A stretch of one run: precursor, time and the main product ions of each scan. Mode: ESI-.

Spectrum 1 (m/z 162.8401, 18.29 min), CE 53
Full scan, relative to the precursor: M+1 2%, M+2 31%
data = [(56.9644, 22), (70.6633, 26), (72.3870, 28), (76.8423, 26), (78.1552, 25), (111.0389, 27), (162.8403, 100)]

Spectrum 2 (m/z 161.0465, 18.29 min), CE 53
data = [(52.2048, 39), (72.5058, 44), (73.0296, 100), (82.1770, 36), (85.9757, 42), (107.3026, 40), (135.5830, 38)]

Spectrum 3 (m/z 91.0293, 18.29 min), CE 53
data = [(51.3894, 23), (53.1106, 24), (53.4804, 26), (54.7808, 24), (63.8648, 25), (71.0808, 26), (76.7413, 30), (91.0296, 100)]

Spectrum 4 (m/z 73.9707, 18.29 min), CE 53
data = [(51.3324, 54), (52.9023, 53), (52.9812, 55), (54.4078, 50), (55.0015, 55), (58.5133, 62), (71.4471, 53), (73.9709, 100)]

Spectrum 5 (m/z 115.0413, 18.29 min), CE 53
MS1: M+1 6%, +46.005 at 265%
data = [(50.0237, 84), (56.9486, 90), (58.0111, 95), (79.8779, 100)]

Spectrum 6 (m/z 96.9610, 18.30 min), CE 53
data = [(56.4469, 6), (60.3679, 6), (66.3278, 7), (78.9594, 50), (79.8435, 9), (79.9577, 17), (84.6196, 7), (96.9611, 100)]

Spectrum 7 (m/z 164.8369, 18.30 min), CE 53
data = [(54.0072, 90), (59.9333, 60), (69.9237, 75), (72.3608, 75), (77.5964, 84), (91.4327, 73), (107.5353, 70), (125.3851, 100), (153.2073, 88)]

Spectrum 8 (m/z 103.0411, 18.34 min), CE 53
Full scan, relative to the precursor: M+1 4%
data = [(57.0343, 67), (59.0136, 95), (68.0249, 34), (73.0295, 100), (103.0414, 100)]

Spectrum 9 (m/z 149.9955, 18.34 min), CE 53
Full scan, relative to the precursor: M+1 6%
data = [(51.9800, 59), (68.6125, 63), (91.9745, 100)]

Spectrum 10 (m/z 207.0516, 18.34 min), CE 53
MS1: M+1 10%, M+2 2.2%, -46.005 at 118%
data = [(55.5150, 76), (58.5594, 69), (67.4256, 71), (72.2682, 94), (80.0634, 94), (118.0371, 100)]

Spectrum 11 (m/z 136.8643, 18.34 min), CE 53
data = [(65.0522, 20), (73.4787, 20), (93.0353, 100), (136.8640, 53)]

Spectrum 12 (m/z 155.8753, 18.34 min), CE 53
data = [(57.4349, 9), (57.9756, 100), (58.5951, 10), (69.5459, 9), (75.3311, 10), (94.7373, 9), (96.4146, 8), (97.8035, 10), (155.8751, 13)]

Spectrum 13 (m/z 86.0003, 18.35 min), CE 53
data = [(58.7754, 50), (65.9266, 51), (72.0053, 59), (76.7791, 53), (86.0004, 100)]

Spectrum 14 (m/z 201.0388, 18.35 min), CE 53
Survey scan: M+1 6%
data = [(57.0878, 26), (68.8830, 33), (89.0250, 100), (93.9348, 34)]

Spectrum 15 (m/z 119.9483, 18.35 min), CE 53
data = [(61.9882, 100), (63.2668, 18), (83.0543, 20)]

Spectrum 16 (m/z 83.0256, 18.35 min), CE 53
data = [(53.9324, 37), (58.4916, 51), (83.0255, 100)]

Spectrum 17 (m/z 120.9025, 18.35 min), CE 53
data = [(105.3216, 100)]

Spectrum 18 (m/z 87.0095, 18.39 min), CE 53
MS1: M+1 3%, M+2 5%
data = [(53.7063, 13), (54.4355, 15), (54.7716, 15), (63.0784, 18), (64.8208, 16), (65.0491, 17), (71.3114, 19), (87.0092, 100)]

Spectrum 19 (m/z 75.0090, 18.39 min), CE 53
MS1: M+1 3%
data = [(60.0751, 9), (65.4209, 8), (75.0089, 100)]

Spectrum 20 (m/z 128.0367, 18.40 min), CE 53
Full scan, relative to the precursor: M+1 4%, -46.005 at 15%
data = [(55.9979, 84), (59.8919, 76), (70.9962, 86), (75.0182, 100)]

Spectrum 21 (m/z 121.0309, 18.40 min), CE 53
data = [(50.1951, 13), (56.8884, 13), (75.5887, 17), (121.0311, 100)]

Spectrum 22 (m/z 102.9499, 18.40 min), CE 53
data = [(57.0344, 72), (59.0138, 100), (61.0312, 33), (73.0296, 76)]

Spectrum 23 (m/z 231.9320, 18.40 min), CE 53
data = [(71.2349, 87), (71.2850, 100), (77.7450, 98), (98.9556, 89), (109.2816, 91)]

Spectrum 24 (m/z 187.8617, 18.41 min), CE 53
data = [(52.8930, 71), (54.9466, 75), (68.1003, 93), (91.9743, 99), (165.1414, 100)]

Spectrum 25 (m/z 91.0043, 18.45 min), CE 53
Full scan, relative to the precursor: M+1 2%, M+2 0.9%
data = [(51.8250, 76), (73.3934, 97), (86.3984, 88), (87.1703, 100)]

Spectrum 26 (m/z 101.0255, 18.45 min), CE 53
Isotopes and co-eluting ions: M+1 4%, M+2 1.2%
data = [(54.8699, 57), (72.8579, 54), (73.0297, 100)]

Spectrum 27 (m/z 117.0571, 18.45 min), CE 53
data = [(59.0137, 27), (66.9050, 30), (69.0509, 27), (73.0296, 55), (78.0290, 31), (78.9137, 28), (99.9269, 100), (109.9166, 29), (117.0572, 31)]

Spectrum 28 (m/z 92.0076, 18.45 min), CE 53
data = [(63.1886, 99), (64.9045, 89), (75.7788, 100), (83.5934, 100)]

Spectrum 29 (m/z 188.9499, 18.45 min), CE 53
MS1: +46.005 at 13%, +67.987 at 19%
data = [(53.8170, 70), (59.3902, 71), (60.8153, 71), (69.8462, 81), (75.8670, 74), (91.6514, 81), (111.3974, 74), (111.7911, 82), (113.3422, 90), (156.4099, 91), (159.3353, 100)]

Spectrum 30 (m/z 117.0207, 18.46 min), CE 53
data = [(73.0299, 59), (99.9269, 100)]

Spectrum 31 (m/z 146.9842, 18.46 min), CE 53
data = [(61.9883, 100), (63.9661, 3), (89.0251, 4), (123.9481, 3)]

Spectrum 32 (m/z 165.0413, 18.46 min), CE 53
data = [(133.0768, 92), (156.4774, 100)]

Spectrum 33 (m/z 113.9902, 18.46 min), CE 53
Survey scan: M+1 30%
data = [(50.0526, 70), (53.1631, 78), (75.1266, 84), (76.2409, 87), (83.0420, 88), (102.6412, 100)]

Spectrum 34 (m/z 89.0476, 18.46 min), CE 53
data = [(71.0139, 100), (72.9934, 23), (87.0092, 50)]

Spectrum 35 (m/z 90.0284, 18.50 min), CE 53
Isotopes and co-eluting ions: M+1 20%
data = [(59.1044, 5), (73.1496, 4), (76.8332, 4), (79.7894, 5), (90.0285, 100)]

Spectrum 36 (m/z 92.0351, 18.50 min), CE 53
data = [(51.8149, 8), (67.1971, 9), (92.0353, 100)]

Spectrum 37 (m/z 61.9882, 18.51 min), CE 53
data = [(61.9883, 100)]

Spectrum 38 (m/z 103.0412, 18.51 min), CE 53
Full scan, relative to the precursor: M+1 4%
data = [(53.2793, 87), (54.1964, 84), (54.8767, 99), (82.2803, 100)]

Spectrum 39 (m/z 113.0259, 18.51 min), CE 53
data = [(68.9958, 100), (88.9217, 13), (100.8629, 13), (100.9592, 11), (105.9672, 12)]

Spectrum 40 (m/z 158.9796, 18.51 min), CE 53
data = [(50.0990, 50), (72.1929, 58), (72.2738, 56), (102.9897, 100), (130.9850, 63)]

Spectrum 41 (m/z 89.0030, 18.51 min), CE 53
data = [(71.0139, 100), (87.0092, 67)]

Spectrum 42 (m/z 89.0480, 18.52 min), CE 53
data = [(71.0139, 100), (87.0093, 54)]

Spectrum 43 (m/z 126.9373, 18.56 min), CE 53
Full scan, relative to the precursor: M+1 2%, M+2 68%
data = [(55.8262, 32), (80.0991, 35), (82.9465, 100), (89.4650, 34), (119.2392, 34)]

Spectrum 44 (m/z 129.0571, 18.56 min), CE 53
data = [(50.1358, 25), (51.6194, 23), (57.9396, 25), (63.3310, 26), (66.7124, 25), (84.9436, 100), (87.9206, 33), (122.5263, 30), (125.6355, 30)]

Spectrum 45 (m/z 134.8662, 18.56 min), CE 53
data = [(51.6681, 8), (81.3906, 11), (128.2405, 12), (134.8667, 100)]

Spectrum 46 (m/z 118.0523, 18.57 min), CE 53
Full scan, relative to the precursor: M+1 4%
data = [(51.2742, 42), (57.8606, 55), (60.8750, 52), (74.0251, 100), (79.1349, 50)]

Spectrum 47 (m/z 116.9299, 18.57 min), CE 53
data = [(58.0422, 39), (71.0502, 40), (73.0297, 92), (97.8530, 44), (99.9271, 100), (116.9302, 74)]

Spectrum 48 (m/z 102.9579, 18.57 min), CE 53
data = [(57.0346, 66), (59.0138, 100), (73.0295, 53)]

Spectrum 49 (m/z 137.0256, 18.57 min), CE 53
data = [(51.2936, 30), (55.4132, 39), (70.2323, 37), (83.3374, 32), (93.0354, 100), (94.9657, 43)]

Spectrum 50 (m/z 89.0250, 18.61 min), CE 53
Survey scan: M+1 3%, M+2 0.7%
data = [(71.0140, 3), (87.0094, 2), (89.0251, 100)]

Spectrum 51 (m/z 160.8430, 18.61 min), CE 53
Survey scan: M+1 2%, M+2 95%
data = [(73.0297, 51), (111.0459, 31), (140.1372, 35), (160.8433, 100)]

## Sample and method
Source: Rattus norvegicus
Instrument: Thermo Q Exactive Orbitrap
Sample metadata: time: 3 weeks treatment; health: control (group housed); dose: 15 mg/kg/day; treatment: fluoxetine; material: serum; chromatography: HILIC; SeQuant ZIC-HILIC (150 x 2.1mm,5um)
Study: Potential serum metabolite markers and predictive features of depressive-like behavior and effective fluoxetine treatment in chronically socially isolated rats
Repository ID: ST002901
